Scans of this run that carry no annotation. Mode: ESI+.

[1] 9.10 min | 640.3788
m/z (Th) | 123.0914 | 141.0478 | 157.0795 | 171.0578 | 213.0682 | 518.3215 | 550.3475 | 562.3107 | 596.3878 | 597.3912 | 598.3901 | 638.3628 | 640.3776
intensity | 3 | 10 | 9 | 4 | 3 | 4 | 3 | 4 | 94 | 37 | 8 | 4 | 100

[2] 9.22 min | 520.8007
m/z (Th) | 140.1182 | 184.0732 | 188.1177 | 191.1800 | 200.1185 | 202.1340 | 214.1338 | 438.2997 | 444.3372 | 445.3407 | 454.3323 | 474.3117 | 486.3039 | 486.3934 | 489.7999 | 490.3003 | 500.3323 | 502.3341 | 504.3581 | 505.3617 | 518.3292 | 520.7993
intensity | 3 | 7 | 6 | 6 | 13 | 12 | 4 | 5 | 22 | 7 | 4 | 7 | 3 | 5 | 5 | 3 | 4 | 3 | 100 | 36 | 8 | 17

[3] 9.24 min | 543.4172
m/z (Th) | 114.1023 | 166.0499 | 184.0730 | 191.1790 | 232.0958 | 242.1289 | 277.1655 | 438.2971 | 440.3159 | 441.3197 | 442.3242 | 453.3103 | 456.3109 | 457.3146 | 458.3172 | 470.3266 | 471.3271 | 495.3690 | 508.3538 | 509.3607 | 513.3304 | 513.3795 | 541.3948 | 541.8060
intensity | 3 | 5 | 10 | 4 | 2 | 2 | 3 | 3 | 59 | 15 | 2 | 4 | 100 | 30 | 5 | 10 | 4 | 4 | 8 | 4 | 3 | 2 | 14 | 5

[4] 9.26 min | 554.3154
m/z (Th) | 95.0854 | 109.1012 | 137.1328 | 149.1330 | 183.1174 | 191.1789 | 216.0320 | 229.1945 | 230.0487 | 244.0642 | 255.2104 | 268.0653 | 280.0631 | 282.0793 | 296.0953 | 334.1111 | 335.1161 | 336.1255 | 348.1271 | 349.1304 | 422.3057 | 440.3162 | 441.3198 | 444.2548 | 460.3319 | 472.2526 | 473.2556 | 474.2559 | 482.3279 | 483.3302 | 504.2781 | 505.2804 | 513.3342 | 551.3160 | 552.3801 | 554.3157
intensity | 5 | 5 | 4 | 4 | 3 | 7 | 4 | 4 | 7 | 5 | 6 | 5 | 3 | 5 | 3 | 27 | 4 | 7 | 12 | 3 | 10 | 21 | 8 | 3 | 5 | 100 | 32 | 6 | 37 | 12 | 7 | 3 | 6 | 4 | 6 | 78

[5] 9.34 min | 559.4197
m/z (Th) | 70.0656 | 95.0850 | 112.0872 | 114.1030 | 137.1318 | 191.1787 | 224.1422 | 366.2807 | 422.3049 | 435.3375 | 440.3158 | 441.3200 | 442.3223 | 454.3217 | 470.3269 | 471.3311 | 474.2533 | 475.2523 | 477.3582 | 478.3589 | 483.3292 | 484.3506 | 486.3730 | 487.3759 | 488.3788 | 495.3700 | 496.3729 | 513.3320 | 527.3480 | 527.3945 | 528.3989 | 556.3163 | 557.3372 | 557.4007 | 559.4207
intensity | 4 | 4 | 14 | 6 | 4 | 8 | 4 | 8 | 4 | 5 | 43 | 18 | 5 | 5 | 35 | 14 | 8 | 4 | 9 | 5 | 8 | 4 | 100 | 36 | 7 | 21 | 6 | 8 | 6 | 13 | 5 | 6 | 4 | 5 | 99

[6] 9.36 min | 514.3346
m/z (Th) | 104.1070 | 109.1015 | 166.0862 | 178.0866 | 184.0737 | 191.1802 | 394.3112 | 438.3008 | 438.8011 | 440.3163 | 441.3200 | 442.3245 | 450.2986 | 451.3008 | 474.8094 | 475.3091 | 512.2993 | 512.3364 | 512.3721 | 514.3278
intensity | 7 | 2 | 2 | 2 | 4 | 4 | 3 | 7 | 3 | 100 | 28 | 4 | 5 | 2 | 3 | 3 | 24 | 6 | 9 | 6

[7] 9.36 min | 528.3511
m/z (Th) | 191.1801 | 394.3110 | 438.2999 | 440.3161 | 441.3197 | 442.3222 | 452.3887 | 453.3919 | 454.3297 | 456.3109 | 495.3593 | 525.4035 | 526.3176 | 526.4077
intensity | 3 | 4 | 3 | 100 | 30 | 6 | 24 | 12 | 3 | 7 | 3 | 12 | 3 | 8

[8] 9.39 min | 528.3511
m/z (Th) | 191.1797 | 438.3008 | 440.3161 | 441.3188 | 442.3207 | 452.3880 | 453.3912 | 454.3311 | 456.3109 | 495.3579 | 525.4038 | 526.3184 | 526.3771 | 526.4067
intensity | 5 | 6 | 100 | 32 | 5 | 23 | 13 | 6 | 12 | 6 | 13 | 4 | 5 | 8

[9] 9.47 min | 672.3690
m/z (Th) | 141.0479 | 170.0739 | 216.0804 | 456.3110 | 518.3203 | 519.3251 | 536.3318 | 537.3353 | 596.3522 | 670.3801 | 672.3676
intensity | 26 | 21 | 5 | 5 | 11 | 6 | 18 | 8 | 7 | 10 | 100

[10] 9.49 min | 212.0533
m/z (Th) | 109.0107 | 212.0525
intensity | 31 | 100

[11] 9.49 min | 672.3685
m/z (Th) | 141.0481 | 170.0744 | 216.0804 | 456.3095 | 492.3408 | 518.3206 | 536.3317 | 537.3333 | 580.3224 | 596.3521 | 670.3774 | 672.3681
intensity | 22 | 21 | 6 | 6 | 6 | 11 | 17 | 7 | 5 | 7 | 6 | 100

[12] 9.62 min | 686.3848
m/z (Th) | 141.0479 | 155.0634 | 213.0697 | 440.3184 | 470.3260 | 471.3313 | 518.3213 | 576.3259 | 578.3394 | 594.3365 | 595.3388 | 596.3403 | 610.3689 | 654.3575 | 655.3621 | 686.3831
intensity | 36 | 5 | 12 | 5 | 12 | 5 | 10 | 8 | 7 | 42 | 16 | 5 | 5 | 14 | 6 | 100

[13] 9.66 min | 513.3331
m/z (Th) | 95.0853 | 104.1070 | 123.1168 | 137.1328 | 152.0697 | 166.0860 | 178.0863 | 180.1014 | 184.0732 | 191.1788 | 206.1164 | 232.0978 | 284.1660 | 394.3086 | 422.3067 | 438.3004 | 438.3723 | 439.3022 | 440.3154 | 441.3187 | 442.3212 | 450.2983 | 451.3020 | 462.3461 | 494.2859 | 495.2889 | 510.3574 | 511.3618 | 511.3849 | 513.3318
intensity | 3 | 5 | 3 | 2 | 2 | 2 | 2 | 3 | 3 | 5 | 2 | 2 | 2 | 2 | 3 | 10 | 4 | 3 | 100 | 32 | 5 | 11 | 3 | 4 | 7 | 3 | 3 | 3 | 3 | 17

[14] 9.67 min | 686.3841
m/z (Th) | 141.0481 | 142.0520 | 213.0693 | 470.3251 | 471.3268 | 518.3206 | 519.3220 | 550.3465 | 562.3123 | 576.3259 | 594.3364 | 595.3390 | 610.3656 | 654.3563 | 655.3594 | 686.3831
intensity | 29 | 5 | 8 | 11 | 5 | 10 | 5 | 10 | 8 | 7 | 37 | 14 | 5 | 11 | 5 | 100

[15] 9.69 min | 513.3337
m/z (Th) | 95.0857 | 104.1067 | 121.1012 | 123.1166 | 137.1323 | 166.0861 | 178.0859 | 180.1024 | 184.0726 | 191.1793 | 192.1026 | 232.0953 | 394.3118 | 420.2888 | 422.3060 | 438.3004 | 438.3719 | 439.3029 | 440.3159 | 441.3195 | 442.3231 | 450.2983 | 451.3006 | 462.3480 | 463.3524 | 494.2892 | 495.2899 | 503.8461 | 504.3478 | 510.3580 | 511.3578 | 513.3331
intensity | 3 | 5 | 2 | 3 | 2 | 2 | 3 | 3 | 3 | 7 | 2 | 2 | 3 | 3 | 3 | 11 | 4 | 2 | 100 | 33 | 4 | 10 | 3 | 6 | 2 | 9 | 2 | 4 | 3 | 3 | 4 | 19

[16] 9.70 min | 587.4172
m/z (Th) | 70.0651 | 99.0916 | 112.0872 | 114.1023 | 440.3206 | 477.3604 | 495.3701 | 527.3954 | 537.3799 | 569.4062 | 587.4163
intensity | 9 | 7 | 15 | 11 | 5 | 8 | 11 | 6 | 10 | 4 | 100

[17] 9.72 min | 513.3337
m/z (Th) | 95.0853 | 104.1072 | 109.1010 | 137.1335 | 152.0705 | 178.0864 | 180.1017 | 184.0727 | 191.1794 | 232.0974 | 394.3108 | 400.2618 | 420.2873 | 422.3045 | 438.3005 | 438.3729 | 439.3029 | 440.3165 | 441.3203 | 442.3228 | 450.2979 | 451.3022 | 462.3495 | 494.2888 | 495.2925 | 503.8477 | 504.3488 | 510.3591 | 511.3621 | 513.3333
intensity | 3 | 3 | 3 | 4 | 3 | 3 | 3 | 3 | 5 | 3 | 3 | 3 | 3 | 2 | 9 | 4 | 2 | 100 | 28 | 5 | 16 | 6 | 4 | 15 | 4 | 3 | 3 | 3 | 4 | 16

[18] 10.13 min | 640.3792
m/z (Th) | 129.0473 | 141.0478 | 143.0636 | 191.1780 | 199.0539 | 262.1370 | 292.1106 | 482.3280 | 504.3401 | 505.3441 | 548.3289 | 608.3514 | 609.3552 | 610.3535 | 611.3560 | 640.3788
intensity | 6 | 15 | 4 | 5 | 7 | 6 | 7 | 8 | 48 | 18 | 10 | 100 | 41 | 12 | 4 | 6

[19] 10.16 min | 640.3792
m/z (Th) | 141.0478 | 143.0635 | 191.1785 | 262.1370 | 292.1104 | 362.2833 | 482.3263 | 504.3405 | 505.3447 | 506.3439 | 548.3310 | 608.3514 | 609.3550 | 610.3568 | 611.3514 | 640.3771
intensity | 18 | 6 | 5 | 4 | 7 | 5 | 8 | 48 | 19 | 4 | 11 | 100 | 38 | 14 | 5 | 6

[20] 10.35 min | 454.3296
m/z (Th) | 76.0759 | 95.0845 | 135.1164 | 166.0490 | 166.0861 | 191.1795 | 436.3188 | 438.3013 | 454.3292
intensity | 10 | 5 | 5 | 18 | 6 | 6 | 5 | 7 | 100

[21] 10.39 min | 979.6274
m/z (Th) | 184.0724 | 422.2691 | 423.2724 | 440.2802 | 441.2844 | 454.2960 | 455.3006 | 470.3272 | 472.3073 | 490.3167 | 491.3209 | 492.3237 | 494.2887 | 522.3550
intensity | 3 | 46 | 13 | 14 | 4 | 10 | 3 | 3 | 3 | 100 | 31 | 5 | 5 | 2

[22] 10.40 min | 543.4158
m/z (Th) | 104.1064 | 114.1024 | 178.0855 | 180.1021 | 191.1788 | 234.1122 | 422.3068 | 440.3159 | 441.3190 | 456.3117 | 463.3803 | 464.3832 | 470.3268 | 471.3300 | 472.3338 | 477.3496 | 495.3612 | 513.3325 | 523.4009 | 524.4048 | 540.3796 | 541.3420 | 541.4094
intensity | 6 | 8 | 7 | 7 | 10 | 7 | 8 | 100 | 29 | 6 | 20 | 7 | 90 | 25 | 4 | 7 | 7 | 4 | 15 | 5 | 5 | 4 | 18

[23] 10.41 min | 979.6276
m/z (Th) | 184.0737 | 422.2690 | 423.2721 | 440.2795 | 441.2835 | 454.2956 | 455.2980 | 490.3165 | 491.3196 | 492.3238 | 494.2895
intensity | 2 | 45 | 13 | 15 | 5 | 10 | 2 | 100 | 29 | 6 | 4

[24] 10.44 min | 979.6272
m/z (Th) | 422.2690 | 423.2731 | 424.2773 | 440.2794 | 441.2832 | 454.2968 | 455.3008 | 472.3072 | 476.3382 | 490.3165 | 491.3203 | 492.3231 | 504.3336
intensity | 51 | 13 | 2 | 19 | 5 | 9 | 2 | 2 | 3 | 100 | 28 | 6 | 2

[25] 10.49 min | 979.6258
m/z (Th) | 284.1283 | 422.2688 | 423.2720 | 424.2754 | 440.2796 | 441.2829 | 454.2954 | 490.3164 | 491.3199 | 492.3231
intensity | 2 | 53 | 15 | 3 | 20 | 6 | 5 | 100 | 30 | 5

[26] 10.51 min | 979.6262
m/z (Th) | 284.1280 | 422.2690 | 423.2722 | 424.2762 | 440.2796 | 441.2834 | 454.2954 | 490.3162 | 491.3195 | 492.3226
intensity | 3 | 55 | 16 | 2 | 22 | 6 | 5 | 100 | 30 | 6

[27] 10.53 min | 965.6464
m/z (Th) | 365.2465 | 383.2584 | 422.2683 | 423.2716 | 426.3010 | 440.2799 | 441.2816 | 444.3117 | 454.2958 | 456.3112 | 472.3065 | 473.3084 | 476.3372 | 477.3406 | 478.3415 | 490.3159 | 491.3203 | 492.3250
intensity | 4 | 5 | 26 | 7 | 5 | 9 | 4 | 10 | 3 | 4 | 11 | 3 | 100 | 29 | 5 | 64 | 20 | 3

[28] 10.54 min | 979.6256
m/z (Th) | 284.1278 | 422.2687 | 423.2721 | 424.2763 | 440.2792 | 441.2824 | 454.2952 | 490.3157 | 491.3192 | 492.3220
intensity | 3 | 55 | 16 | 2 | 22 | 7 | 5 | 100 | 30 | 5

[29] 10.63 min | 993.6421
m/z (Th) | 305.2219 | 365.2466 | 383.2581 | 384.2615 | 415.2846 | 422.2689 | 423.2724 | 440.2794 | 441.2830 | 442.2910 | 454.2950 | 458.2903 | 459.2940 | 472.3060 | 473.3091 | 490.3159 | 491.3195 | 492.3227 | 504.3318 | 505.3352
intensity | 4 | 3 | 8 | 2 | 4 | 12 | 3 | 20 | 5 | 2 | 4 | 9 | 3 | 7 | 2 | 100 | 29 | 5 | 23 | 7

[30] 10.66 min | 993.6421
m/z (Th) | 305.2225 | 365.2479 | 383.2581 | 415.2840 | 422.2689 | 423.2723 | 440.2797 | 441.2830 | 454.2956 | 458.2901 | 459.2933 | 472.3060 | 473.3086 | 490.3161 | 491.3195 | 492.3228 | 504.3314 | 505.3352
intensity | 2 | 3 | 8 | 4 | 15 | 4 | 21 | 6 | 3 | 9 | 3 | 7 | 2 | 100 | 31 | 5 | 15 | 5

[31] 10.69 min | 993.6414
m/z (Th) | 365.2473 | 383.2584 | 384.2617 | 415.2846 | 422.2690 | 423.2717 | 440.2796 | 441.2830 | 454.2953 | 458.2898 | 459.2927 | 472.3062 | 473.3084 | 490.3159 | 491.3194 | 492.3228 | 504.3318 | 505.3349
intensity | 3 | 9 | 2 | 4 | 15 | 4 | 20 | 6 | 3 | 9 | 3 | 7 | 2 | 100 | 31 | 5 | 11 | 4

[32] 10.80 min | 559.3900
m/z (Th) | 191.1777 | 482.3258 | 483.3304 | 486.3726 | 487.3757 | 488.3813 | 513.3323 | 559.3896
intensity | 5 | 7 | 7 | 100 | 40 | 5 | 7 | 42

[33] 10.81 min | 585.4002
m/z (Th) | 434.3063 | 525.3795 | 551.3831 | 582.3561 | 583.3849 | 585.4008
intensity | 9 | 8 | 5 | 5 | 5 | 100

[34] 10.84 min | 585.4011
m/z (Th) | 434.3059 | 493.3515 | 525.3811 | 566.3407 | 582.3501 | 583.3762 | 585.4016
intensity | 9 | 7 | 7 | 6 | 6 | 5 | 100

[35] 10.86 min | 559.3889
m/z (Th) | 191.1794 | 482.3273 | 483.3323 | 486.3733 | 487.3768 | 488.3805 | 495.3687 | 512.3375 | 513.3341 | 559.3900
intensity | 6 | 13 | 9 | 100 | 38 | 6 | 6 | 5 | 9 | 48

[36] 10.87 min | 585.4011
m/z (Th) | 191.1793 | 434.3053 | 482.3268 | 525.3820 | 566.3431 | 582.3549 | 583.3512 | 583.4080 | 585.4014
intensity | 5 | 10 | 5 | 10 | 6 | 6 | 6 | 6 | 100

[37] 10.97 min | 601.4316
m/z (Th) | 70.0651 | 112.0870 | 114.1025 | 166.0858 | 191.1804 | 408.2932 | 418.3122 | 435.3382 | 460.3326 | 468.3115 | 477.3601 | 478.3622 | 509.3872 | 537.3804 | 538.3837 | 554.3802 | 569.4073 | 598.3679 | 601.4322
intensity | 8 | 13 | 7 | 5 | 4 | 4 | 5 | 7 | 7 | 11 | 30 | 10 | 5 | 21 | 8 | 3 | 7 | 3 | 100

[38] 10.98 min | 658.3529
m/z (Th) | 171.0582 | 172.0611 | 173.0542 | 516.3234 | 608.3148 | 609.3170 | 610.3229 | 638.3666 | 640.3403 | 658.3527
intensity | 100 | 8 | 5 | 6 | 37 | 17 | 4 | 4 | 5 | 94

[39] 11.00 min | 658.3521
m/z (Th) | 157.0425 | 171.0583 | 172.0608 | 173.0550 | 229.0640 | 379.1198 | 516.3223 | 608.3158 | 609.3205 | 610.3196 | 626.3293 | 640.3423 | 641.3458 | 656.3406 | 658.3519
intensity | 5 | 93 | 8 | 4 | 3 | 2 | 7 | 41 | 14 | 4 | 3 | 5 | 3 | 3 | 100

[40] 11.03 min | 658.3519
m/z (Th) | 157.0422 | 171.0583 | 172.0614 | 173.0547 | 229.0650 | 379.1206 | 390.1123 | 516.3234 | 517.3281 | 608.3157 | 609.3183 | 610.3211 | 626.3268 | 638.3625 | 640.3423 | 641.3461 | 656.3369 | 658.3522
intensity | 3 | 100 | 8 | 3 | 3 | 2 | 2 | 7 | 2 | 39 | 16 | 4 | 3 | 3 | 6 | 3 | 2 | 100

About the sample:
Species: Hyrtios (sponge)
This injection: extract: dichloromethane-methanol (1:1); material: frozen sponge tissue; setting: Solomon Islands; method: C18 reversed phase, positive ESI, Bruker ImpactII Qq-TOF
Study: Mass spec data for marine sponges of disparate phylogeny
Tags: Marine sponge, Natural products
MassIVE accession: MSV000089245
